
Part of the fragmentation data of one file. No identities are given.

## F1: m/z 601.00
#m/z  RelativeIntensity
280.0000  53
298.0000  1000
337.0000  191
354.0000  32
367.0000  170
395.0000  32
412.0000  53
429.0000  181
473.0000  170
490.0000  32
